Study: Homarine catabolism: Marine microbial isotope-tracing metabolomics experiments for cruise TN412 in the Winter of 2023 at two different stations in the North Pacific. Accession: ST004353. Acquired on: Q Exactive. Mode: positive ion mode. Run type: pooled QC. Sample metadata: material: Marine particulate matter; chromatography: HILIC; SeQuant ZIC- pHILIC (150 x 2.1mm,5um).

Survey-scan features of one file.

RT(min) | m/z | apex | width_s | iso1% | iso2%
10.36 | 154.098 | 9.5e4 | 6 | - | -
10.36 | 152.082 | 8.7e4 | 5 | - | -
10.36 | 111.092 | 8.6e4 | 5 | - | -
10.36 | 126.066 | 8.3e4 | 7 | - | -
10.36 | 138.066 | 7.8e4 | 11 | - | -
10.36 | 166.098 | 7.8e4 | 13 | - | -
10.36 | 170.092 | 6.6e4 | 8 | - | -
10.36 | 114.067 | 5.3e4 | 8 | - | -
10.36 | 153.077 | 5.2e4 | 6 | - | -
10.36 | 202.109 | 5.0e4 | 6 | - | -
10.36 | 233.125 | 5.0e4 | 12 | - | -
10.36 | 203.043 | 4.8e4 | 16 | - | -
10.36 | 270.148 | 4.5e4 | 40 | - | -
10.36 | 236.113 | 3.2e4 | 9 | - | -
10.36 | 189.113 | 3.2e4 | 6 | - | -
10.36 | 138.056 | 3.0e4 | 4 | - | -
10.36 | 199.181 | 2.9e4 | 12 | - | -
10.36 | 251.091 | 2.8e4 | 8 | - | -
10.36 | 226.053 | 2.8e4 | 8 | - | -
10.37 | 94.546 | 9.9e4 | 18 | - | -
10.37 | 275.955 | 3.0e4 | 6 | - | -
10.39 | 180.077 | 7.4e4 | 13 | - | -
10.39 | 293.924 | 4.2e4 | 55 | - | -
10.39 | 200.962 | 4.1e4 | 31 | - | -
10.40 | 294.885 | 7.8e4 | 21 | - | -
10.40 | 292.888 | 5.9e4 | 15 | - | -
10.40 | 128.057 | 5.7e4 | 10 | - | -
10.40 | 296.882 | 5.4e4 | 13 | - | -
10.40 | 198.965 | 5.2e4 | 30 | - | -
10.40 | 168.052 | 4.0e4 | 14 | - | -
10.40 | 159.936 | 3.6e4 | 23 | - | -
10.40 | 62.019 | 2.8e4 | 8 | - | -
10.42 | 265.930 | 5.7e4 | 9 | - | -
10.42 | 189.123 | 4.1e4 | 11 | - | -
10.42 | 236.926 | 4.1e4 | 21 | - | -
10.42 | 323.045 | 4.0e4 | 10 | - | -
10.42 | 234.185 | 3.7e4 | 16 | - | -
10.42 | 134.641 | 3.6e4 | 12 | - | -
10.42 | 228.232 | 3.3e4 | 51 | - | -
10.42 | 292.928 | 3.1e4 | 18 | - | -
10.44 | 136.047 | 2.8e5 | 13 | - | -
10.44 | 63.027 | 2.0e5 | 12 | - | -
10.44 | 73.533 | 7.0e4 | 6 | - | -
10.44 | 181.069 | 4.6e4 | 12 | - | -
10.44 | 263.933 | 4.4e4 | 16 | - | -
10.44 | 157.939 | 4.4e4 | 26 | - | -
10.44 | 248.170 | 3.5e4 | 21 | - | -
10.44 | 215.088 | 3.5e4 | 21 | - | -
10.44 | 73.029 | 3.3e4 | 11 | - | -
10.44 | 135.456 | 2.9e4 | 7 | - | -
10.44 | 114.055 | 2.9e4 | 12 | - | -
10.45 | 169.106 | 1.7e5 | 11 | - | -
10.45 | 160.133 | 1.7e5 | 11 | - | -
10.45 | 138.058 | 9.2e4 | 10 | - | -
10.45 | 223.064 | 4.6e4 | 14 | - | -
10.45 | 288.933 | 4.3e4 | 22 | - | -
10.45 | 266.914 | 3.7e4 | 28 | - | -
10.47 | 142.053 | 8.4e4 | 5 | - | -
10.47 | 168.109 | 6.1e4 | 9 | - | -
10.47 | 277.906 | 2.9e4 | 12 | - | -
10.48 | 163.093 | 1.1e5 | 10 | - | -
10.48 | 167.106 | 1.0e5 | 11 | - | -
10.48 | 151.083 | 6.8e4 | 10 | - | -
10.48 | 161.092 | 5.5e4 | 10 | - | -
10.48 | 168.103 | 4.3e4 | 12 | - | -
10.48 | 267.927 | 4.3e4 | 19 | - | -
10.50 | 206.139 | 5.3e4 | 16 | - | -
10.50 | 144.065 | 3.7e4 | 7 | - | -
10.50 | 140.107 | 3.2e4 | 20 | - | -
10.51 | 271.129 | 1.5e5 | 13 | - | -
10.51 | 178.123 | 8.5e4 | 50 | - | -
10.51 | 385.850 | 3.0e4 | 30 | - | -
10.53 | 193.090 | 9.3e4 | 11 | - | -
10.53 | 174.113 | 7.6e4 | 15 | - | -
10.53 | 191.074 | 7.5e4 | 12 | - | -
10.53 | 383.852 | 3.7e4 | 24 | - | -
10.53 | 131.070 | 3.4e4 | 12 | - | -
10.53 | 199.170 | 3.0e4 | 9 | - | -
10.55 | 118.123 | 3.1e4 | 7 | - | -
10.56 | 82.538 | 2.3e5 | 59 | - | -
10.56 | 167.047 | 4.4e4 | 23 | - | -
10.56 | 177.055 | 3.2e4 | 33 | - | -
10.56 | 301.906 | 3.1e4 | 18 | - | -
10.56 | 108.081 | 2.9e4 | 33 | - | -
10.58 | 95.050 | 7.6e4 | 4 | - | -
10.58 | 237.146 | 6.5e4 | 12 | - | -
10.59 | 146.058 | 7.5e4 | 8 | - | -
10.59 | 163.039 | 2.9e4 | 7 | - | -
10.59 | 123.751 | 2.9e4 | 9 | - | -
10.61 | 148.097 | 5.5e4 | 11 | - | -
10.61 | 130.063 | 4.7e4 | 13 | - | -
10.64 | 94.546 | 1.2e5 | 17 | - | -
10.65 | 136.051 | 1.0e5 | 9 | - | -
10.67 | 85.077 | 3.0e5 | 7 | - | -
10.67 | 99.056 | 2.9e5 | 7 | - | -
10.67 | 116.082 | 2.5e5 | 5 | - | -
10.67 | 89.072 | 2.0e5 | 4 | - | -
10.67 | 100.040 | 1.4e5 | 4 | - | -
10.67 | 143.082 | 1.3e5 | 5 | - | -
10.67 | 99.980 | 1.1e5 | 34 | - | -
10.67 | 87.056 | 1.0e5 | 7 | - | -
10.67 | 81.045 | 9.0e4 | 36 | - | -
10.67 | 157.097 | 6.4e4 | 7 | - | -
10.67 | 112.051 | 6.0e4 | 4 | - | -
10.67 | 69.045 | 6.0e4 | 8 | - | -
10.67 | 72.045 | 5.2e4 | 7 | - | -
10.67 | 114.055 | 5.1e4 | 7 | - | -
10.67 | 127.050 | 4.7e4 | 7 | - | -
10.67 | 125.090 | 3.1e4 | 12 | - | -
10.68 | 114.128 | 5.7e4 | 54 | - | -
10.72 | 194.104 | 3.0e5 | 5 | - | -
10.72 | 125.082 | 2.8e5 | 7 | - | -
10.72 | 163.098 | 2.8e5 | 6 | - | -
10.72 | 170.093 | 2.8e5 | 8 | - | -
10.72 | 167.093 | 2.6e5 | 5 | - | -
10.72 | 152.082 | 2.6e5 | 4 | - | -
10.72 | 138.066 | 2.5e5 | 6 | - | -
10.72 | 156.077 | 2.5e5 | 7 | - | -
10.72 | 166.098 | 2.4e5 | 7 | - | -
10.72 | 164.093 | 2.4e5 | 3 | - | -
10.72 | 175.098 | 2.4e5 | 5 | - | -
10.72 | 87.092 | 2.3e5 | 7 | - | -
10.72 | 181.108 | 2.2e5 | 5 | - | -
10.72 | 208.119 | 2.2e5 | 5 | - | -
10.72 | 100.051 | 2.2e5 | 5 | - | -
10.72 | 115.087 | 2.1e5 | 5 | - | -
10.72 | 139.098 | 2.0e5 | 5 | - | -
10.72 | 114.067 | 2.0e5 | 5 | - | -
10.72 | 128.082 | 2.0e5 | 8 | - | -
10.72 | 169.109 | 2.0e5 | 5 | - | -
10.72 | 178.109 | 1.9e5 | 5 | - | -
10.72 | 165.077 | 1.9e5 | 5 | - | -
10.72 | 150.103 | 1.9e5 | 4 | - | -
10.72 | 220.119 | 1.8e5 | 8 | - | -
10.72 | 108.056 | 1.8e5 | 4 | - | -
10.72 | 131.082 | 1.8e5 | 7 | - | -
10.72 | 176.093 | 1.8e5 | 4 | - | -
10.72 | 111.092 | 1.7e5 | 7 | - | -
10.72 | 127.087 | 1.7e5 | 6 | - | -
10.72 | 232.120 | 1.7e5 | 7 | - | -
10.72 | 165.114 | 1.6e5 | 7 | - | -
10.72 | 109.076 | 1.6e5 | 4 | - | -
10.72 | 138.103 | 1.6e5 | 5 | - | -
10.72 | 111.056 | 1.5e5 | 7 | - | -
10.72 | 148.087 | 1.5e5 | 5 | - | -
10.72 | 164.082 | 1.5e5 | 7 | - | -
10.72 | 216.124 | 1.4e5 | 5 | - | -
10.72 | 182.093 | 1.4e5 | 5 | - | -
10.72 | 134.071 | 1.3e5 | 6 | - | -
10.72 | 197.104 | 1.3e5 | 5 | - | -
10.72 | 188.093 | 1.3e5 | 5 | - | -
10.72 | 173.082 | 1.3e5 | 5 | - | -
10.72 | 168.113 | 1.3e5 | 5 | - | -
10.72 | 168.077 | 1.3e5 | 5 | - | -
10.72 | 142.098 | 1.2e5 | 7 | - | -
10.72 | 139.087 | 1.1e5 | 5 | - | -
10.72 | 142.061 | 1.1e5 | 7 | - | -
10.72 | 195.088 | 1.1e5 | 4 | - | -
10.72 | 124.051 | 1.1e5 | 5 | - | -
10.72 | 218.104 | 1.1e5 | 6 | - | -
10.72 | 183.088 | 1.1e5 | 6 | - | -
10.72 | 211.119 | 1.1e5 | 5 | - | -
10.72 | 195.124 | 1.1e5 | 8 | - | -
10.72 | 233.114 | 1.0e5 | 5 | - | -
10.72 | 236.114 | 9.8e4 | 4 | - | -
10.72 | 103.087 | 9.5e4 | 8 | - | -
10.72 | 155.082 | 9.3e4 | 5 | - | -
10.72 | 135.067 | 8.2e4 | 7 | - | -
10.72 | 234.135 | 8.0e4 | 5 | - | -
10.72 | 96.056 | 7.9e4 | 7 | - | -
10.72 | 250.129 | 7.3e4 | 5 | - | -
10.72 | 217.108 | 6.5e4 | 15 | - | -
10.72 | 84.045 | 5.6e4 | 9 | - | -
10.72 | 111.067 | 5.2e4 | 13 | - | -
10.72 | 215.103 | 5.1e4 | 8 | - | -
10.72 | 139.050 | 4.9e4 | 7 | - | -
10.72 | 85.040 | 4.8e4 | 7 | - | -
10.72 | 82.066 | 4.2e4 | 13 | - | -
10.72 | 204.054 | 3.6e4 | 12 | - | -
10.72 | 105.045 | 3.5e4 | 58 | - | -
10.75 | 189.076 | 1.1e5 | 10 | - | -
10.75 | 142.007 | 1.0e5 | 27 | - | -
10.75 | 165.058 | 4.3e4 | 14 | - | -
10.76 | 151.042 | 4.1e4 | 10 | - | -
10.76 | 96.045 | 3.0e4 | 31 | - | -
10.78 | 223.063 | 1.1e5 | 9 | - | -
10.78 | 113.110 | 1.1e5 | 42 | - | -
10.78 | 112.062 | 6.1e4 | 8 | - | -
10.78 | 97.040 | 3.9e4 | 27 | - | -
10.79 | 95.050 | 8.1e4 | 25 | - | -
10.79 | 77.039 | 3.8e4 | 23 | - | -
10.81 | 255.108 | 5.5e4 | 10 | - | -
10.81 | 202.094 | 3.4e4 | 10 | - | -
10.83 | 195.077 | 6.2e4 | 12 | - | -
10.84 | 166.053 | 7.7e4 | 10 | - | -
10.84 | 265.177 | 5.2e4 | 23 | - | -
10.86 | 272.134 | 9.8e4 | 14 | - | -
10.86 | 203.097 | 9.5e4 | 11 | - | -
10.86 | 266.160 | 7.0e4 | 10 | - | -
10.86 | 215.088 | 3.0e4 | 7 | - | -
10.90 | 82.538 | 2.5e5 | 10 | - | -
10.90 | 159.077 | 1.3e5 | 9 | - | -
10.90 | 149.063 | 8.4e4 | 9 | - | -
10.90 | 87.045 | 4.1e4 | 10 | - | -
10.92 | 94.547 | 1.2e5 | 19 | - | -
10.92 | 176.092 | 7.7e4 | 10 | - | -
10.92 | 137.082 | 3.1e4 | 8 | - | -
10.92 | 240.143 | 3.0e4 | 6 | - | -
10.93 | 107.071 | 3.5e4 | 17 | - | -
10.97 | 112.175 | 3.1e4 | 13 | - | -
10.97 | 158.118 | 3.0e4 | 9 | - | -
10.97 | 112.421 | 2.9e4 | 11 | - | -
10.98 | 165.067 | 8.8e4 | 17 | - | -
11.01 | 90.056 | 1.5e5 | 10 | - | -
11.01 | 156.033 | 7.1e4 | 9 | - | -
11.01 | 289.139 | 6.5e4 | 11 | - | -
11.01 | 210.076 | 3.6e4 | 10 | - | -
11.01 | 741.564 | 3.1e4 | 10 | - | -
11.01 | 392.288 | 3.1e4 | 15 | - | -
11.03 | 94.547 | 8.0e4 | 7 | - | -
11.03 | 112.051 | 3.3e4 | 12 | - | -
11.03 | 578.561 | 3.0e4 | 7 | - | -
11.05 | 718.024 | 3.9e4 | 55 | - | -
11.05 | 716.026 | 3.7e4 | 25 | - | -
11.05 | 761.027 | 3.4e4 | 11 | - | -
11.05 | 199.181 | 3.3e4 | 7 | - | -
11.06 | 160.018 | 2.9e4 | 59 | - | -
11.09 | 204.123 | 3.4e4 | 8 | - | -
11.11 | 195.010 | 9.7e4 | 49 | - | -
11.11 | 341.045 | 8.7e4 | 20 | - | -
11.11 | 875.571 | 3.4e4 | 23 | - | -
11.12 | 247.058 | 1.8e5 | 10 | - | -
11.12 | 94.546 | 1.4e5 | 11 | - | -
11.12 | 452.045 | 6.8e4 | 28 | - | -
11.12 | 98.985 | 6.2e4 | 8 | - | -
11.12 | 474.552 | 5.8e4 | 8 | - | -
11.14 | 723.052 | 1.2e5 | 22 | - | -
11.14 | 708.074 | 7.8e4 | 18 | - | -
11.14 | 95.050 | 6.8e4 | 12 | - | -
11.14 | 134.081 | 5.9e4 | 8 | - | -
11.14 | 558.052 | 5.8e4 | 17 | - | -
11.14 | 189.123 | 3.4e4 | 8 | - | -
11.15 | 162.076 | 8.4e4 | 11 | - | -
11.15 | 167.087 | 6.6e4 | 8 | - | -
11.17 | 153.984 | 1.2e5 | 46 | - | -
11.17 | 554.557 | 6.3e4 | 17 | - | -
11.17 | 397.045 | 6.0e4 | 21 | - | -
11.17 | 819.073 | 4.2e4 | 19 | - | -
11.17 | 550.562 | 3.3e4 | 14 | - | -
11.18 | 192.123 | 1.2e5 | 12 | - | -
11.18 | 500.055 | 7.4e4 | 17 | - | -
11.18 | 164.077 | 4.7e4 | 7 | - | -
11.18 | 122.085 | 4.2e4 | 8 | - | -
11.18 | 524.560 | 3.8e4 | 14 | - | -
11.20 | 609.057 | 1.7e5 | 23 | - | -
11.20 | 289.041 | 1.1e5 | 16 | - | -
11.20 | 94.547 | 1.1e5 | 11 | - | -
11.20 | 151.083 | 8.0e4 | 8 | - | -
11.20 | 394.049 | 4.7e4 | 23 | - | -
11.20 | 230.047 | 4.6e4 | 22 | - | -
11.20 | 525.559 | 4.1e4 | 21 | - | -
11.22 | 660.064 | 2.7e5 | 24 | - | -
11.22 | 168.090 | 1.7e5 | 10 | - | -
11.22 | 312.547 | 1.0e5 | 17 | - | -
11.22 | 713.566 | 9.6e4 | 16 | - | -
11.22 | 104.074 | 9.4e4 | 8 | - | -
11.22 | 549.065 | 9.2e4 | 16 | - | -
11.22 | 168.096 | 5.5e4 | 10 | - | -
11.22 | 711.569 | 5.1e4 | 21 | - | -
11.22 | 666.055 | 3.9e4 | 23 | - | -
11.22 | 716.562 | 3.9e4 | 22 | - | -
11.22 | 422.548 | 3.1e4 | 18 | - | -
11.22 | 659.065 | 2.9e4 | 10 | - | -
11.22 | 871.578 | 2.9e4 | 10 | - | -
11.23 | 283.050 | 2.9e5 | 27 | - | -
11.23 | 181.038 | 2.2e5 | 25 | - | -
11.23 | 389.056 | 1.7e5 | 24 | - | -
11.23 | 313.546 | 6.9e4 | 19 | - | -
11.23 | 739.568 | 5.7e4 | 14 | - | -
11.23 | 878.067 | 5.1e4 | 21 | 72 | -
11.23 | 527.556 | 4.9e4 | 18 | 47 | -
11.23 | 209.981 | 4.5e4 | 29 | - | -
11.23 | 548.066 | 4.2e4 | 21 | - | -
11.23 | 234.041 | 4.2e4 | 11 | - | -
11.23 | 760.028 | 3.9e4 | 22 | - | -
11.23 | 314.544 | 3.6e4 | 14 | - | -
11.23 | 175.108 | 3.0e4 | 11 | - | -
11.25 | 503.051 | 3.0e5 | 24 | - | -
11.25 | 450.048 | 2.4e5 | 24 | - | -
11.25 | 874.074 | 1.9e5 | 22 | - | -
11.25 | 447.052 | 1.6e5 | 22 | - | -
11.25 | 872.077 | 1.4e5 | 21 | - | -
11.25 | 608.059 | 1.2e5 | 18 | - | -
11.25 | 871.078 | 1.1e5 | 20 | - | -
11.25 | 195.069 | 1.1e5 | 12 | - | -
11.25 | 344.041 | 1.0e5 | 27 | - | -
11.25 | 553.558 | 8.8e4 | 23 | - | -
11.25 | 473.554 | 7.6e4 | 21 | - | -
11.25 | 232.044 | 5.4e4 | 22 | - | -
11.25 | 167.093 | 5.3e4 | 12 | - | -
11.25 | 526.557 | 4.4e4 | 21 | - | -
11.25 | 165.961 | 3.3e4 | 34 | - | -
11.25 | 83.039 | 2.9e4 | 14 | - | -
11.26 | 395.048 | 2.2e5 | 24 | - | -
11.26 | 606.062 | 2.0e5 | 16 | - | -
11.26 | 339.048 | 1.8e5 | 16 | - | -
11.26 | 418.553 | 1.5e5 | 20 | - | -
11.26 | 420.550 | 1.3e5 | 19 | 43 | -
11.26 | 604.065 | 1.1e5 | 15 | - | -
11.26 | 364.552 | 1.0e5 | 16 | - | -
11.26 | 365.551 | 9.3e4 | 19 | - | -
11.26 | 471.557 | 7.1e4 | 20 | - | -
11.26 | 551.561 | 4.8e4 | 20 | - | -
11.26 | 191.074 | 4.8e4 | 13 | - | -
11.26 | 580.559 | 4.0e4 | 19 | - | -
11.26 | 661.062 | 3.7e4 | 19 | - | -
11.28 | 550.063 | 3.0e5 | 24 | - | -
11.28 | 605.063 | 2.9e5 | 23 | - | -
11.28 | 875.073 | 2.0e5 | 21 | 77 | 45
11.28 | 445.055 | 1.6e5 | 21 | - | -
11.28 | 505.048 | 1.1e5 | 22 | - | -
11.28 | 392.051 | 1.0e5 | 10 | - | -
11.28 | 337.051 | 1.0e5 | 20 | - | -
11.28 | 552.560 | 8.5e4 | 18 | - | -
11.28 | 71.038 | 8.5e4 | 22 | - | -
11.28 | 367.547 | 6.3e4 | 8 | - | -
11.28 | 738.570 | 5.5e4 | 12 | - | -
11.28 | 172.007 | 4.4e4 | 33 | - | -
11.28 | 578.562 | 4.4e4 | 9 | - | -
11.28 | 654.072 | 4.0e4 | 17 | - | -
11.28 | 869.080 | 3.9e4 | 19 | - | -
11.28 | 73.035 | 3.6e4 | 25 | - | -
11.28 | 821.070 | 3.5e4 | 29 | - | -
11.28 | 601.069 | 3.4e4 | 29 | - | -
11.28 | 720.021 | 3.3e4 | 53 | - | -
11.30 | 287.044 | 2.7e5 | 24 | - | -
11.30 | 181.986 | 1.0e5 | 32 | - | -
11.30 | 207.984 | 9.0e4 | 35 | - | -
11.30 | 870.079 | 8.4e4 | 20 | - | -
11.30 | 416.556 | 6.5e4 | 16 | - | -
11.30 | 88.064 | 5.8e4 | 11 | - | -
11.30 | 717.561 | 5.2e4 | 9 | - | -
11.30 | 741.564 | 4.5e4 | 8 | - | -
11.30 | 873.573 | 3.0e4 | 22 | - | -
11.31 | 442.060 | 3.1e5 | 23 | 17 | -
11.31 | 607.060 | 3.0e5 | 23 | - | -
11.31 | 658.067 | 2.5e5 | 25 | - | -
11.31 | 873.076 | 2.0e5 | 17 | - | -
11.31 | 662.061 | 1.9e5 | 23 | - | -
11.31 | 198.004 | 1.7e5 | 49 | - | -
11.31 | 419.552 | 1.6e5 | 17 | - | -
11.31 | 656.070 | 1.5e5 | 23 | - | -
11.31 | 311.548 | 1.0e5 | 17 | - | -
11.31 | 472.556 | 1.0e5 | 17 | - | -
11.31 | 714.565 | 9.0e4 | 18 | - | -
11.31 | 366.549 | 8.4e4 | 23 | - | -
11.31 | 95.050 | 8.3e4 | 6 | - | -
11.31 | 712.568 | 7.8e4 | 23 | - | -
11.31 | 611.054 | 7.7e4 | 16 | - | -
11.31 | 128.983 | 6.7e4 | 15 | - | -
11.31 | 610.056 | 6.4e4 | 16 | - | -
11.31 | 91.543 | 6.0e4 | 14 | - | -
11.31 | 475.551 | 5.3e4 | 11 | - | -
11.31 | 470.558 | 4.9e4 | 23 | - | -
11.31 | 606.561 | 3.0e4 | 7 | - | -
11.31 | 599.021 | 2.9e4 | 11 | - | -
11.33 | 170.994 | 2.7e5 | 45 | 16 | 86
11.33 | 495.063 | 2.2e5 | 25 | - | -
11.33 | 156.978 | 1.9e5 | 48 | - | -
11.33 | 603.066 | 1.4e5 | 23 | - | -
11.33 | 183.984 | 1.1e5 | 33 | - | -
11.33 | 417.555 | 1.1e5 | 22 | - | -
11.33 | 664.058 | 1.0e5 | 23 | - | -
11.33 | 115.958 | 9.2e4 | 52 | - | -
11.33 | 205.986 | 8.8e4 | 39 | - | -
11.33 | 185.981 | 6.7e4 | 14 | - | -
11.33 | 174.988 | 6.5e4 | 9 | - | -
11.33 | 579.560 | 6.4e4 | 10 | - | -
11.33 | 97.089 | 6.2e4 | 49 | - | -
11.33 | 310.550 | 6.2e4 | 20 | - | -
11.33 | 449.049 | 5.9e4 | 7 | - | -
11.33 | 130.980 | 5.5e4 | 18 | - | -
11.33 | 209.987 | 3.4e4 | 25 | - | -
11.34 | 253.141 | 4.6e4 | 15 | - | -
11.36 | 166.957 | 2.6e5 | 33 | 14 | 39
11.36 | 164.960 | 2.3e5 | 33 | - | -
11.36 | 94.546 | 1.4e5 | 10 | - | -
11.36 | 170.010 | 5.4e4 | 32 | - | -
11.36 | 182.067 | 5.0e4 | 12 | - | -
11.36 | 219.960 | 4.5e4 | 36 | - | -
11.36 | 182.970 | 4.4e4 | 12 | - | -
11.36 | 204.053 | 4.1e4 | 40 | - | -
11.36 | 759.030 | 3.7e4 | 9 | - | -
11.36 | 217.963 | 3.3e4 | 29 | - | -
11.38 | 156.984 | 1.4e5 | 47 | - | -
11.38 | 161.092 | 7.5e4 | 10 | - | -
11.38 | 198.011 | 6.7e4 | 29 | - | -
11.38 | 158.981 | 5.2e4 | 17 | - | -
11.38 | 184.968 | 3.9e4 | 36 | - | -
11.39 | 99.980 | 1.6e5 | 12 | - | -
